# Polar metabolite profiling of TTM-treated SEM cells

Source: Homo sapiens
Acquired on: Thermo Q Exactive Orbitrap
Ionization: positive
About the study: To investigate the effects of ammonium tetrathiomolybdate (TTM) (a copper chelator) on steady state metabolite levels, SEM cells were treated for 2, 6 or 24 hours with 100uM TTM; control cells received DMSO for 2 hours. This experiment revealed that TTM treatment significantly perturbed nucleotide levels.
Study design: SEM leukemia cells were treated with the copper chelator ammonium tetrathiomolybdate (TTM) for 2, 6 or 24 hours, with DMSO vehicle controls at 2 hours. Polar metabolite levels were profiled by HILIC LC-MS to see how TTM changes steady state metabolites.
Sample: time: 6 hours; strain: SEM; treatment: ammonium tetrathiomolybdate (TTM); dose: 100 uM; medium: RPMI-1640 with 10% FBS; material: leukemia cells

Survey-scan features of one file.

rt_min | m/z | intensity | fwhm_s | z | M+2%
8.26 | 308.013 | 4.8e5 | 24 | - | -
8.26 | 265.112 | 4.3e5 | 44 | - | -
8.26 | 275.124 | 3.5e5 | 20 | - | -
8.26 | 323.117 | 2.3e5 | 51 | - | -
8.26 | 159.150 | 2.1e5 | 130 | - | -
8.26 | 385.125 | 1.7e5 | 20 | - | -
8.28 | 158.093 | 7.3e5 | 30 | - | -
8.28 | 331.045 | 2.5e5 | 23 | - | -
8.28 | 286.056 | 2.5e5 | 14 | - | -
8.28 | 151.097 | 2.2e5 | 621 | - | -
8.28 | 378.140 | 2.1e5 | 10 | - | -
8.28 | 87.092 | 2.0e5 | 39 | - | -
8.29 | 330.082 | 3.8e5 | 59 | - | -
8.29 | 325.032 | 3.7e5 | 17 | - | -
8.29 | 305.088 | 3.5e5 | 18 | - | -
8.29 | 269.066 | 3.4e5 | 15 | - | -
8.29 | 422.131 | 3.3e5 | 67 | - | -
8.29 | 247.140 | 3.3e5 | 12 | - | -
8.29 | 270.061 | 3.1e5 | 29 | - | -
8.29 | 368.156 | 3.0e5 | 18 | - | -
8.29 | 254.088 | 2.0e5 | 16 | - | -
8.29 | 156.150 | 1.8e5 | 47 | - | -
8.31 | 352.125 | 9.1e5 | 59 | - | -
8.31 | 170.093 | 8.3e5 | 147 | - | -
8.31 | 446.055 | 7.9e5 | 9 | - | -
8.31 | 444.058 | 7.9e5 | 8 | - | -
8.31 | 336.054 | 6.8e5 | 9 | - | -
8.31 | 345.081 | 6.2e5 | 21 | - | -
8.31 | 448.052 | 6.0e5 | 7 | - | -
8.31 | 499.058 | 5.4e5 | 7 | - | -
8.31 | 719.060 | 5.2e5 | 7 | - | -
8.31 | 179.041 | 4.9e5 | 7 | - | -
8.31 | 497.061 | 4.7e5 | 7 | - | -
8.31 | 501.056 | 4.7e5 | 7 | - | -
8.31 | 285.048 | 4.5e5 | 7 | - | -
8.31 | 342.044 | 4.3e5 | 7 | - | -
8.31 | 177.044 | 4.1e5 | 9 | - | -
8.31 | 265.104 | 3.9e5 | 34 | - | -
8.31 | 366.140 | 3.5e5 | 72 | - | -
8.31 | 391.054 | 3.5e5 | 6 | - | -
8.31 | 393.051 | 3.4e5 | 7 | - | -
8.31 | 707.078 | 3.3e5 | 5 | - | -
8.31 | 219.089 | 3.3e5 | 10 | - | -
8.31 | 287.045 | 3.1e5 | 6 | - | -
8.31 | 285.061 | 2.9e5 | 16 | - | -
8.31 | 442.061 | 2.9e5 | 5 | - | -
8.31 | 395.048 | 2.4e5 | 5 | - | -
8.33 | 117.114 | 9.4e5 | 21 | - | -
8.33 | 340.124 | 7.2e5 | 28 | - | -
8.33 | 331.114 | 5.2e5 | 41 | - | -
8.33 | 153.091 | 5.1e5 | 21 | - | -
8.33 | 321.130 | 4.9e5 | 31 | - | -
8.33 | 266.124 | 3.8e5 | 13 | - | -
8.33 | 253.082 | 3.5e5 | 33 | - | -
8.33 | 202.091 | 3.3e5 | 17 | - | -
8.33 | 503.052 | 2.6e5 | 5 | - | -
8.33 | 283.050 | 2.2e5 | 5 | - | -
8.35 | 194.118 | 7.7e5 | 205 | - | -
8.35 | 410.131 | 5.4e5 | 31 | - | -
8.35 | 326.126 | 5.1e5 | 15 | - | -
8.35 | 354.084 | 3.5e5 | 20 | - | -
8.35 | 136.061 | 3.4e5 | 15 | - | -
8.35 | 186.088 | 2.8e5 | 8 | - | -
8.35 | 264.072 | 2.0e5 | 10 | - | -
8.35 | 346.125 | 1.8e5 | 13 | - | -
8.35 | 466.157 | 1.8e5 | 20 | - | -
8.35 | 167.034 | 1.7e5 | 22 | - | -
8.35 | 351.093 | 1.6e5 | 13 | - | -
8.37 | 324.129 | 8.2e5 | 40 | - | -
8.37 | 285.109 | 7.9e5 | 35 | - | -
8.37 | 363.121 | 2.8e5 | 9 | - | -
8.37 | 174.998 | 2.4e5 | 7 | - | -
8.39 | 308.135 | 1.9e5 | 9 | - | -
8.41 | 513.127 | 2.1e5 | 9 | - | -
8.43 | 257.085 | 3.7e5 | 16 | - | -
8.43 | 398.130 | 3.0e5 | 36 | - | -
8.43 | 281.077 | 2.3e5 | 20 | - | -
8.43 | 291.070 | 1.5e5 | 9 | - | -
8.45 | 260.088 | 9.4e5 | 15 | - | -
8.45 | 287.088 | 7.2e5 | 48 | - | -
8.45 | 228.051 | 4.8e5 | 31 | - | -
8.45 | 403.086 | 4.2e5 | 24 | - | -
8.45 | 446.130 | 4.0e5 | 17 | - | -
8.45 | 371.109 | 3.6e5 | 36 | - | -
8.45 | 263.124 | 3.1e5 | 26 | - | -
8.45 | 231.048 | 2.9e5 | 24 | - | -
8.45 | 566.001 | 1.9e5 | 9 | - | -
8.45 | 189.051 | 1.9e5 | 7 | - | -
8.45 | 152.035 | 1.5e5 | 26 | - | -
8.47 | 332.147 | 2.3e5 | 14 | - | -
8.47 | 328.115 | 1.8e5 | 9 | - | -
8.47 | 193.134 | 1.6e5 | 22 | - | -
8.49 | 288.071 | 4.4e5 | 38 | - | -
8.49 | 216.098 | 1.9e5 | 12 | - | -
8.51 | 184.181 | 8.3e5 | 190 | - | -
8.51 | 305.107 | 2.5e5 | 25 | - | -
8.51 | 116.107 | 2.1e5 | 179 | - | -
8.51 | 296.132 | 1.8e5 | 47 | - | -
8.51 | 313.144 | 1.7e5 | 8 | - | -
8.51 | 243.062 | 1.7e5 | 14 | - | -
8.51 | 436.146 | 1.6e5 | 9 | - | -
8.51 | 170.118 | 1.5e5 | 21 | - | -
8.52 | 142.000 | 3.4e5 | 17 | - | -
8.52 | 416.998 | 2.4e5 | 28 | - | -
8.52 | 287.124 | 2.0e5 | 47 | - | -
8.52 | 292.114 | 1.5e5 | 8 | - | -
8.54 | 121.069 | 5.6e5 | 17 | - | -
8.54 | 358.073 | 2.6e5 | 9 | - | -
8.54 | 160.181 | 1.6e5 | 17 | - | -
8.56 | 288.108 | 9.3e5 | 55 | - | -
8.56 | 78.067 | 4.0e5 | 15 | - | -
8.56 | 333.060 | 3.5e5 | 20 | - | -
8.56 | 290.135 | 2.8e5 | 20 | - | -
8.56 | 255.059 | 2.4e5 | 7 | - | -
8.56 | 410.990 | 2.0e5 | 22 | - | -
8.58 | 107.066 | 5.9e5 | 15 | - | -
8.58 | 106.087 | 4.3e5 | 26 | - | -
8.58 | 132.060 | 4.1e5 | 7 | - | -
8.58 | 103.059 | 2.0e5 | 18 | - | -
8.58 | 454.157 | 1.8e5 | 7 | - | -
8.58 | 139.039 | 1.6e5 | 13 | - | -
8.60 | 269.114 | 8.9e5 | 17 | 1 | -
8.60 | 499.218 | 8.1e5 | 11 | - | -
8.60 | 170.129 | 7.5e5 | 32 | - | -
8.60 | 443.170 | 5.7e5 | 14 | - | -
8.60 | 229.119 | 2.8e5 | 20 | - | -
8.60 | 414.125 | 2.1e5 | 39 | - | -
8.60 | 157.134 | 2.0e5 | 39 | - | -
8.60 | 722.511 | 1.9e5 | 28 | - | -
8.60 | 452.141 | 1.8e5 | 26 | - | -
8.60 | 120.045 | 1.5e5 | 12 | - | -
8.62 | 328.105 | 7.5e5 | 17 | - | -
8.64 | 182.045 | 4.4e5 | 20 | - | -
8.64 | 426.125 | 3.5e5 | 20 | - | -
8.64 | 316.164 | 3.0e5 | 16 | - | -
8.64 | 133.074 | 2.5e5 | 13 | - | -
8.64 | 295.212 | 2.1e5 | 17 | - | -
8.64 | 144.175 | 1.9e5 | 116 | - | -
8.64 | 327.109 | 1.9e5 | 7 | - | -
8.64 | 136.022 | 1.6e5 | 13 | - | -
8.66 | 280.093 | 8.2e5 | 20 | - | -
8.66 | 259.108 | 7.5e5 | 14 | - | -
8.66 | 395.016 | 7.5e5 | 25 | - | -
8.66 | 159.077 | 6.8e5 | 18 | - | -
8.66 | 251.124 | 6.8e5 | 17 | - | -
8.66 | 143.155 | 6.7e5 | 479 | - | -
8.66 | 198.040 | 6.4e5 | 16 | - | -
8.66 | 355.024 | 6.1e5 | 22 | - | -
8.66 | 489.141 | 6.1e5 | 28 | - | -
8.66 | 261.058 | 5.1e5 | 33 | - | -
8.66 | 357.120 | 4.7e5 | 10 | - | -
8.66 | 432.144 | 4.0e5 | 14 | 1 | -
8.66 | 356.099 | 3.9e5 | 72 | - | -
8.66 | 362.075 | 3.5e5 | 14 | - | -
8.66 | 197.056 | 3.3e5 | 16 | - | -
8.66 | 98.984 | 2.3e5 | 8 | - | -
8.66 | 116.144 | 2.2e5 | 56 | - | -
8.66 | 274.112 | 2.2e5 | 15 | - | -
8.66 | 512.163 | 2.2e5 | 18 | - | -
8.66 | 306.100 | 1.9e5 | 7 | - | -
8.66 | 357.082 | 1.8e5 | 5 | - | -
8.66 | 357.130 | 1.4e5 | 8 | - | -
8.68 | 125.000 | 8.6e5 | 13 | - | -
8.68 | 133.063 | 4.0e5 | 10 | - | -
8.68 | 374.076 | 3.2e5 | 10 | - | -
8.68 | 460.147 | 3.1e5 | 8 | - | -
8.68 | 472.148 | 3.0e5 | 9 | - | -
8.68 | 379.045 | 2.8e5 | 8 | - | -
8.68 | 482.152 | 2.5e5 | 21 | - | -
8.68 | 475.019 | 2.2e5 | 9 | - | -
8.68 | 226.092 | 2.2e5 | 14 | - | -
8.68 | 294.110 | 2.0e5 | 10 | - | -
8.68 | 299.124 | 1.9e5 | 16 | - | -
8.68 | 470.152 | 1.9e5 | 21 | - | -
8.68 | 464.141 | 1.3e5 | 11 | - | -
8.70 | 135.096 | 4.9e5 | 13 | - | -
8.70 | 378.104 | 4.6e5 | 25 | - | -
8.70 | 258.133 | 3.3e5 | 15 | - | -
8.70 | 149.045 | 3.2e5 | 11 | - | -
8.70 | 385.053 | 2.1e5 | 15 | - | -
8.72 | 205.082 | 4.7e5 | 56 | - | -
8.72 | 379.031 | 4.6e5 | 13 | - | -
8.72 | 365.119 | 4.1e5 | 17 | - | -
8.72 | 211.019 | 2.5e5 | 28 | - | -
8.72 | 484.168 | 2.4e5 | 17 | - | -
8.72 | 179.075 | 2.4e5 | 23 | - | -
8.72 | 304.114 | 2.3e5 | 26 | - | -
8.72 | 305.068 | 2.3e5 | 9 | - | -
8.72 | 397.042 | 2.0e5 | 9 | - | -
8.72 | 246.061 | 1.9e5 | 10 | - | -
8.72 | 101.017 | 1.9e5 | 15 | - | -
8.72 | 184.082 | 1.7e5 | 7 | - | -
8.72 | 240.051 | 1.6e5 | 7 | - | -
8.72 | 249.120 | 1.4e5 | 12 | - | -
8.74 | 363.141 | 2.2e5 | 32 | - | -
8.75 | 204.044 | 8.2e5 | 32 | - | -
8.75 | 431.088 | 3.9e5 | 23 | - | -
8.75 | 430.137 | 3.8e5 | 14 | - | -
8.75 | 544.176 | 3.7e5 | 29 | - | -
8.75 | 164.092 | 3.6e5 | 13 | - | -
8.75 | 258.055 | 2.3e5 | 20 | - | -
8.75 | 386.147 | 2.2e5 | 6 | - | -
8.75 | 270.055 | 2.2e5 | 53 | - | -
8.75 | 347.109 | 1.8e5 | 31 | - | -
8.75 | 177.087 | 1.5e5 | 16 | - | -
8.77 | 371.043 | 4.8e5 | 21 | - | -
8.77 | 382.135 | 3.5e5 | 64 | - | -
8.77 | 665.166 | 2.5e5 | 24 | - | -
8.77 | 275.124 | 2.0e5 | 20 | - | -
8.77 | 273.072 | 1.9e5 | 17 | - | -
8.77 | 295.122 | 1.9e5 | 9 | - | -
8.77 | 355.114 | 1.9e5 | 20 | - | -
8.77 | 405.210 | 1.8e5 | 6 | - | -
8.77 | 243.070 | 1.8e5 | 15 | - | -
8.77 | 275.096 | 1.5e5 | 10 | - | -
8.77 | 311.088 | 1.4e5 | 14 | - | -
8.79 | 384.114 | 3.4e5 | 14 | - | -
8.79 | 358.073 | 3.1e5 | 40 | - | -
8.79 | 317.087 | 2.2e5 | 28 | - | -
8.79 | 421.336 | 2.0e5 | 47 | - | -
8.79 | 354.104 | 1.7e5 | 23 | - | -
8.81 | 440.141 | 3.8e5 | 39 | - | -
8.81 | 300.120 | 3.5e5 | 15 | - | -
8.81 | 338.087 | 2.6e5 | 29 | - | -
8.81 | 288.056 | 2.5e5 | 22 | - | -
8.81 | 211.072 | 2.2e5 | 55 | - | -
8.81 | 298.093 | 2.1e5 | 12 | - | -
8.81 | 434.130 | 1.9e5 | 20 | - | -
8.81 | 454.157 | 1.6e5 | 12 | - | -
8.81 | 305.087 | 1.6e5 | 7 | - | -
8.81 | 314.098 | 1.5e5 | 30 | - | -
8.83 | 269.107 | 7.7e5 | 21 | - | -
8.83 | 318.119 | 6.2e5 | 66 | - | -
8.83 | 337.095 | 4.5e5 | 25 | - | -
8.83 | 136.113 | 4.2e5 | 283 | - | -
8.83 | 323.096 | 4.1e5 | 15 | - | -
8.83 | 317.098 | 3.9e5 | 15 | - | -
8.83 | 360.141 | 3.6e5 | 15 | - | -
8.83 | 345.093 | 2.9e5 | 17 | - | -
8.83 | 367.135 | 2.8e5 | 20 | - | -
8.83 | 412.146 | 2.5e5 | 16 | - | -
8.83 | 298.056 | 2.4e5 | 14 | - | -
8.83 | 354.140 | 2.4e5 | 46 | - | -
8.83 | 428.037 | 2.4e5 | 26 | - | -
8.83 | 391.139 | 2.3e5 | 75 | - | -
8.83 | 253.082 | 2.2e5 | 29 | - | -
8.83 | 142.134 | 1.9e5 | 58 | - | -
8.83 | 333.023 | 1.6e5 | 13 | - | -
8.83 | 368.156 | 1.6e5 | 8 | - | -
8.83 | 297.061 | 1.5e5 | 44 | - | -
8.83 | 270.061 | 1.5e5 | 21 | - | -
8.83 | 291.070 | 1.5e5 | 6 | - | -
8.83 | 335.145 | 1.4e5 | 9 | - | -
8.83 | 401.120 | 1.3e5 | 12 | - | -
8.85 | 257.066 | 6.9e5 | 13 | - | -
8.85 | 293.011 | 2.1e5 | 22 | - | -
8.85 | 269.066 | 1.9e5 | 21 | - | -
8.87 | 236.113 | 1.4e5 | 8 | - | -
8.89 | 248.035 | 1.8e5 | 36 | - | -
8.89 | 110.072 | 1.2e5 | 6 | - | -
8.91 | 270.109 | 3.8e5 | 20 | - | -
8.91 | 373.075 | 3.8e5 | 55 | - | -
8.91 | 363.104 | 1.7e5 | 12 | - | -
8.91 | 296.077 | 1.5e5 | 15 | - | -
8.91 | 143.082 | 1.5e5 | 15 | - | -
8.91 | 284.197 | 1.4e5 | 7 | - | -
8.91 | 168.066 | 1.3e5 | 8 | - | -
8.93 | 332.562 | 6.9e5 | 14 | 2 | -
8.93 | 317.048 | 2.8e5 | 45 | - | -
8.93 | 213.051 | 2.7e5 | 15 | - | -
8.93 | 329.146 | 2.0e5 | 29 | - | -
8.93 | 378.140 | 1.4e5 | 9 | - | -
8.95 | 396.151 | 2.8e5 | 35 | - | -
8.95 | 210.101 | 1.3e5 | 20 | - | -
8.95 | 370.053 | 1.0e5 | 6 | - | -
8.97 | 117.114 | 6.7e5 | 38 | - | -
8.97 | 444.115 | 3.2e5 | 16 | - | -
8.97 | 686.100 | 2.8e5 | 14 | - | -
8.97 | 542.070 | 2.6e5 | 17 | - | -
8.97 | 73.790 | 2.5e5 | 13 | - | -
8.97 | 73.789 | 1.9e5 | 13 | - | -
8.97 | 155.088 | 1.7e5 | 23 | - | -
8.99 | 366.059 | 2.1e5 | 13 | - | -
8.99 | 231.062 | 1.9e5 | 22 | - | -
8.99 | 243.062 | 1.4e5 | 12 | - | -
8.99 | 215.103 | 1.3e5 | 6 | - | -
8.99 | 299.077 | 1.2e5 | 16 | - | -
9.00 | 130.057 | 3.0e5 | 17 | - | -
9.00 | 130.042 | 1.7e5 | 14 | - | -
9.00 | 169.170 | 1.4e5 | 10 | - | -
9.02 | 147.072 | 7.7e5 | 9 | - | -
9.02 | 344.076 | 4.3e5 | 12 | - | -
9.02 | 148.004 | 4.2e5 | 17 | - | -
9.02 | 110.027 | 3.9e5 | 13 | - | -
9.02 | 153.030 | 2.6e5 | 15 | - | -
9.02 | 313.096 | 2.4e5 | 18 | - | -
9.02 | 251.037 | 2.3e5 | 9 | - | -
9.02 | 789.132 | 2.1e5 | 13 | - | -
9.02 | 458.102 | 1.8e5 | 15 | - | -
9.02 | 480.084 | 1.4e5 | 17 | - | -
9.02 | 126.027 | 1.3e5 | 7 | - | -
9.04 | 368.120 | 6.5e5 | 27 | - | -
9.04 | 183.041 | 5.7e5 | 10 | - | -
9.04 | 131.047 | 4.1e5 | 17 | - | -
9.04 | 103.059 | 1.9e5 | 12 | - | -
9.04 | 127.022 | 1.5e5 | 9 | - | -
9.04 | 502.067 | 1.5e5 | 21 | - | -
9.04 | 124.059 | 1.3e5 | 12 | - | -
9.04 | 128.082 | 1.2e5 | 10 | - | -
9.04 | 269.100 | 1.2e5 | 7 | - | -
9.06 | 133.061 | 9.8e5 | 3 | - | -
9.06 | 167.049 | 3.2e5 | 14 | - | -
9.06 | 108.012 | 1.9e5 | 14 | - | -
9.06 | 313.144 | 1.9e5 | 206 | - | -
9.06 | 155.107 | 1.5e5 | 27 | - | -
9.06 | 123.092 | 1.4e5 | 14 | - | -
9.06 | 708.132 | 1.3e5 | 7 | - | -
9.06 | 73.076 | 1.1e5 | 31 | - | -
9.08 | 141.139 | 6.1e5 | 301 | - | -
9.08 | 225.055 | 3.1e5 | 12 | - | -
9.08 | 293.146 | 2.9e5 | 8 | - | -
9.08 | 151.048 | 2.3e5 | 14 | - | -
9.08 | 169.986 | 1.7e5 | 21 | - | -
9.08 | 583.118 | 1.5e5 | 7 | - | -
9.08 | 398.167 | 1.5e5 | 38 | - | -
9.08 | 256.176 | 1.4e5 | 10 | - | -
9.08 | 326.088 | 1.4e5 | 24 | - | -
9.10 | 315.072 | 5.7e5 | 40 | - | -
9.10 | 473.266 | 2.4e5 | 276 | - | -
9.10 | 358.165 | 1.9e5 | 16 | - | -
9.10 | 448.365 | 1.7e5 | 93 | - | -
9.10 | 497.163 | 1.4e5 | 18 | - | -
9.10 | 143.049 | 1.3e5 | 10 | - | -
9.12 | 148.082 | 2.4e5 | 17 | - | -
9.12 | 206.133 | 1.6e5 | 16 | - | -
9.14 | 250.112 | 5.4e5 | 21 | - | -
9.14 | 393.104 | 3.9e5 | 28 | - | -
9.14 | 344.066 | 1.3e5 | 7 | - | -
9.14 | 115.087 | 1.2e5 | 22 | - | -
9.16 | 473.121 | 7.7e5 | 14 | 1 | -
9.16 | 103.131 | 1.4e5 | 18 | - | -
9.16 | 191.041 | 1.3e5 | 12 | - | -
9.16 | 260.088 | 1.2e5 | 13 | - | -
9.18 | 87.056 | 9.3e5 | 16 | - | -
9.18 | 449.339 | 1.7e5 | 56 | - | -
9.20 | 116.035 | 8.2e5 | 18 | - | -
9.20 | 100.112 | 6.1e5 | 197 | - | -
9.20 | 147.092 | 1.6e5 | 22 | - | -
9.20 | 140.071 | 1.5e5 | 15 | - | -
9.20 | 152.035 | 1.1e5 | 20 | - | -
9.20 | 482.407 | 1.1e5 | 8 | - | -
9.22 | 316.103 | 5.8e5 | 27 | - | -
9.22 | 238.072 | 1.6e5 | 13 | - | -
9.22 | 665.167 | 1.1e5 | 17 | - | -
9.23 | 434.130 | 1.7e5 | 18 | - | -
9.23 | 277.056 | 1.4e5 | 18 | - | -
9.23 | 199.181 | 1.3e5 | 12 | - | -
9.23 | 438.380 | 1.3e5 | 9 | - | -
9.23 | 357.065 | 1.0e5 | 8 | - | -
9.25 | 245.077 | 5.3e5 | 30 | - | -
9.25 | 361.184 | 4.9e5 | 17 | - | -
9.25 | 138.092 | 3.0e5 | 89 | - | -
9.25 | 285.070 | 2.5e5 | 15 | - | -
9.25 | 347.059 | 2.3e5 | 24 | - | -
9.25 | 223.093 | 1.8e5 | 28 | - | -
9.25 | 177.025 | 1.6e5 | 12 | - | -
9.25 | 513.158 | 1.6e5 | 10 | - | -
9.25 | 456.136 | 1.3e5 | 23 | - | -
9.25 | 123.081 | 9.8e4 | 12 | - | -
9.27 | 265.115 | 3.2e5 | 14 | - | -
9.27 | 247.045 | 3.2e5 | 8 | - | -
9.27 | 287.097 | 1.8e5 | 17 | - | -
9.27 | 227.067 | 1.7e5 | 36 | - | -
9.27 | 357.083 | 1.3e5 | 17 | - | -
9.29 | 299.125 | 1.9e5 | 25 | - | -
9.31 | 327.072 | 4.0e5 | 25 | - | -
9.31 | 157.134 | 1.3e5 | 5 | - | -
9.31 | 354.104 | 1.2e5 | 14 | - | -
9.35 | 428.141 | 1.8e5 | 22 | - | -
9.35 | 364.097 | 1.4e5 | 18 | - | -
9.37 | 191.067 | 5.1e5 | 16 | - | -
9.37 | 246.061 | 1.3e5 | 7 | - | -
9.37 | 432.114 | 1.2e5 | 12 | - | -
9.39 | 249.119 | 3.2e5 | 16 | - | -
9.39 | 228.051 | 3.0e5 | 41 | - | -
9.39 | 101.060 | 2.9e5 | 16 | - | -
9.39 | 312.081 | 2.5e5 | 10 | - | -
9.39 | 87.044 | 2.2e5 | 14 | - | -
9.39 | 266.124 | 1.9e5 | 32 | - | -
9.39 | 337.136 | 1.4e5 | 7 | - | -
9.39 | 287.077 | 1.4e5 | 10 | - | -
9.39 | 311.088 | 1.2e5 | 15 | - | -
9.41 | 537.043 | 4.6e5 | 32 | - | -
9.41 | 403.086 | 4.5e5 | 23 | - | -
9.41 | 438.125 | 4.2e5 | 30 | - | -
9.41 | 246.109 | 3.6e5 | 14 | - | -
9.41 | 405.102 | 2.9e5 | 23 | - | -
9.41 | 358.077 | 2.6e5 | 17 | - | -
9.41 | 256.093 | 2.2e5 | 22 | - | -
9.41 | 100.076 | 2.1e5 | 50 | - | -
